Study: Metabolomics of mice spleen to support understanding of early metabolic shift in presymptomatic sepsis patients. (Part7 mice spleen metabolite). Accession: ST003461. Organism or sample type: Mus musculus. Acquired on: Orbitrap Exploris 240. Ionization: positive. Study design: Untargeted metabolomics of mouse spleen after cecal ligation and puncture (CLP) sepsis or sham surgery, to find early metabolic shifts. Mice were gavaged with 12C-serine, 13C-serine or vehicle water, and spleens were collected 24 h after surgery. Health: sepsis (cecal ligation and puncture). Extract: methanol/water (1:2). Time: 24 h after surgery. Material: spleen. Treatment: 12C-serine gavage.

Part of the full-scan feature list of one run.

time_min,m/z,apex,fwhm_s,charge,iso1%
9.27,834.158,3.2e5,5,-,-
9.28,465.249,1.1e6,4,1,21
9.28,487.231,1.1e6,4,1,21
9.28,363.311,7.8e5,4,-,-
9.28,310.238,5.6e5,4,-,-
9.28,109.101,4.5e5,5,-,-
9.28,306.264,4.3e5,4,-,-
9.28,385.292,4.2e5,3,-,-
9.28,787.981,3.3e5,11,-,-
9.28,788.036,3.3e5,7,-,-
9.28,637.468,3.0e5,16,2,58
9.28,834.332,2.8e5,6,-,-
9.29,132.958,2.1e6,382,-,-
9.29,268.227,1.2e6,4,1,16
9.29,191.179,8.8e5,4,1,17
9.29,503.205,4.0e5,3,-,-
9.29,233.190,3.4e5,3,-,-
9.32,373.306,6.3e5,4,-,-
9.36,387.274,5.5e5,9,1,25
9.36,429.319,5.2e5,4,1,27
9.36,531.258,5.2e5,4,1,27
9.38,542.324,4.1e5,4,-,-
9.41,341.305,1.2e6,11,-,-
9.41,397.271,6.0e5,12,1,24
9.42,422.311,1.8e6,5,1,23
9.42,548.346,1.5e6,4,1,31
9.42,405.285,6.7e5,5,1,25
9.42,271.190,4.2e5,4,-,-
9.44,376.342,1.3e6,11,1,26
9.44,342.309,2.8e5,11,-,-
9.45,371.327,1.1e6,5,1,22
9.45,697.432,4.5e5,6,2,66
9.45,344.226,3.5e5,11,-,-
9.46,675.419,6.0e5,7,2,89
9.48,653.406,1.0e6,5,2,76
9.49,512.416,2.5e6,4,1,31
9.49,592.373,1.3e6,4,1,31
9.49,631.393,1.2e6,6,2,70
9.51,609.380,1.5e6,5,2,70
9.52,587.366,1.8e6,7,2,70
9.52,258.243,9.9e5,6,1,16
9.53,565.353,2.3e6,7,2,73
9.54,403.233,2.3e6,4,1,21
9.54,556.442,1.4e6,4,1,31
9.54,107.070,1.1e6,5,-,-
9.54,636.399,1.1e6,4,1,36
9.54,425.215,1.0e6,5,1,24
9.54,329.159,8.4e5,3,1,16
9.54,572.436,3.0e5,4,-,-
9.55,543.340,2.4e6,8,2,63
9.55,528.411,3.6e5,4,-,-
9.56,521.327,2.3e6,9,2,66
9.56,484.384,3.4e5,4,-,-
9.57,499.314,2.2e6,9,2,64
9.57,291.253,1.3e6,3,1,18
9.57,335.279,5.0e5,4,-,-
9.57,396.332,4.9e5,4,-,-
9.57,440.358,4.9e5,4,-,-
9.59,680.425,8.2e5,4,1,38
9.59,600.468,6.5e5,4,1,32
9.59,284.331,5.9e5,6,1,22
9.59,308.280,5.1e5,5,-,-
9.59,352.306,4.8e5,4,-,-
9.60,477.301,1.6e6,9,2,57
9.60,936.568,5.1e5,9,1,58
9.61,330.337,5.9e5,4,1,24
9.62,325.199,2.1e6,4,1,16
9.62,285.206,1.5e6,4,1,16
9.62,455.288,1.0e6,9,2,51
9.62,892.542,8.5e5,9,1,58
9.62,724.451,4.3e5,4,1,41
9.63,848.516,1.1e6,9,1,53
9.63,433.274,4.4e5,9,-,-
9.65,804.489,1.3e6,9,1,45
9.65,593.442,2.9e5,16,-,-
9.66,760.463,1.5e6,9,1,47
9.66,422.311,1.1e6,6,1,22
9.66,405.285,8.7e5,5,1,23
9.66,375.290,5.3e5,4,2,37
9.67,309.204,2.1e6,7,1,16
9.67,217.143,1.7e6,5,1,9
9.67,203.128,1.4e6,5,1,12
9.67,185.117,9.5e5,5,1,11
9.67,231.159,8.1e5,5,-,-
9.67,496.306,2.8e5,10,1,37
9.68,716.437,1.2e6,9,1,43
9.68,318.264,9.7e5,5,1,14
9.68,397.304,4.2e5,4,2,34
9.69,672.411,1.1e6,9,1,37
9.72,628.384,7.9e5,10,1,43
9.73,584.358,5.4e5,11,1,39
9.74,372.347,3.9e5,4,-,-
9.75,540.332,3.9e5,10,1,34
9.75,444.362,3.6e5,4,-,-
9.88,494.324,3.3e5,5,-,-
9.90,343.332,6.6e5,4,1,20
9.96,285.242,2.9e5,9,-,-
9.97,568.340,1.5e6,4,1,32
9.98,463.131,1.3e6,4,1,42
9.98,371.101,3.6e5,5,-,-
9.99,480.157,4.3e5,3,1,37
9.99,297.082,3.3e5,4,-,-
9.99,445.120,3.1e5,3,1,37
10.03,566.322,5.6e5,4,1,29
10.04,402.358,1.8e6,4,1,26
10.04,542.322,3.9e5,4,-,-
10.05,272.258,1.3e6,5,1,16
10.05,294.240,3.7e5,4,-,-
10.05,353.230,3.3e5,9,1,24
10.16,228.232,9.5e5,5,1,17
10.20,299.258,7.5e5,11,1,20
10.20,313.274,5.4e5,9,1,21
10.26,261.242,6.6e5,4,1,13
10.29,363.172,7.6e5,5,1,20
10.29,385.154,4.2e5,5,1,23
10.30,283.263,4.1e5,86,1,21
10.34,544.340,8.5e5,5,1,30
10.40,520.340,7.1e5,4,1,24
10.45,444.299,3.2e5,5,-,-
10.46,364.342,5.5e5,5,1,24
10.46,471.236,4.6e5,5,1,22
10.46,371.101,4.2e5,4,1,31
10.46,449.254,3.3e5,5,1,23
10.51,228.232,4.5e5,5,1,18
10.55,644.494,4.0e5,5,-,-
10.57,600.468,4.9e5,6,-,-
10.60,488.325,8.2e5,5,1,27
10.60,408.368,6.6e5,5,1,22
10.60,379.238,5.5e5,5,1,28
10.60,515.262,3.3e5,4,1,29
10.60,493.280,3.0e5,5,-,-
10.60,250.086,3.0e5,5,-,-
10.61,556.442,5.4e5,11,1,35
10.62,512.416,5.5e5,7,1,34
10.62,546.355,3.5e5,4,1,29
10.64,325.235,1.5e6,5,1,22
10.64,303.253,7.5e5,5,1,13
10.64,194.115,6.7e5,6,-,-
10.65,172.133,8.6e5,7,1,11
10.65,285.242,6.5e5,5,1,19
10.72,452.395,8.3e5,5,1,21
10.72,532.351,7.8e5,5,1,26
10.73,705.437,3.2e5,5,2,101
10.73,688.521,2.8e5,5,1,41
10.75,683.424,4.1e5,6,2,84
10.77,368.425,3.4e5,61,1,29
10.78,661.411,5.3e5,5,2,81
10.83,639.398,6.3e5,6,2,90
10.84,496.421,7.2e5,5,1,33
10.85,617.385,8.7e5,5,2,68
10.85,576.378,3.3e5,5,-,-
10.86,468.390,5.5e5,6,1,26
10.86,336.326,3.4e5,11,1,25
10.87,595.372,8.4e5,6,2,71
10.87,424.363,3.7e5,7,-,-
10.90,573.358,9.6e5,6,2,62
10.95,551.345,1.1e6,5,2,67
10.95,540.447,4.4e5,5,1,32
10.96,399.358,4.8e5,5,1,26
10.98,529.332,8.3e5,6,2,72
11.00,732.547,3.6e5,5,1,37
11.02,507.319,5.6e5,7,2,75
11.04,253.214,7.5e5,5,1,16
11.04,688.521,5.3e5,5,1,39
11.04,255.232,3.6e5,7,-,-
11.05,485.306,3.9e5,6,-,-
11.06,644.494,6.5e5,5,1,37
11.07,522.355,3.4e5,9,1,36
11.08,908.552,3.1e5,5,1,60
11.09,600.468,7.6e5,5,1,38
11.10,414.270,2.8e5,13,-,-
11.11,556.442,9.1e5,5,1,33
11.13,413.266,9.6e5,13,-,-
11.13,864.525,4.0e5,6,1,54
11.14,512.416,1.1e6,5,1,28
11.17,820.500,4.9e5,5,1,55
11.18,468.390,1.2e6,5,1,27
11.18,661.312,2.8e5,99,-,-
11.19,275.258,2.2e6,5,1,19
11.19,682.290,2.1e6,113,1,33
11.19,654.332,1.7e6,5,1,39
11.19,698.264,9.8e5,113,1,31
11.19,292.285,3.3e5,5,-,-
11.20,424.363,1.2e6,5,1,32
11.20,776.473,4.4e5,6,1,48
11.20,659.287,3.1e5,5,-,-
11.21,380.337,9.8e5,5,1,24
11.21,363.311,6.1e5,5,1,24
11.23,319.284,9.0e5,5,1,26
11.23,336.311,6.9e5,5,1,17
11.25,732.447,3.7e5,7,1,46
11.28,660.308,8.3e5,118,-,-
11.29,677.335,1.5e6,116,-,-
11.29,269.248,3.8e5,6,-,-
11.29,688.421,3.0e5,6,1,53
11.44,702.536,4.2e5,8,1,42
11.47,658.510,5.5e5,9,1,40
11.52,553.407,5.2e5,26,1,37
11.53,614.484,7.1e5,8,1,38
11.53,678.338,4.6e5,105,-,-
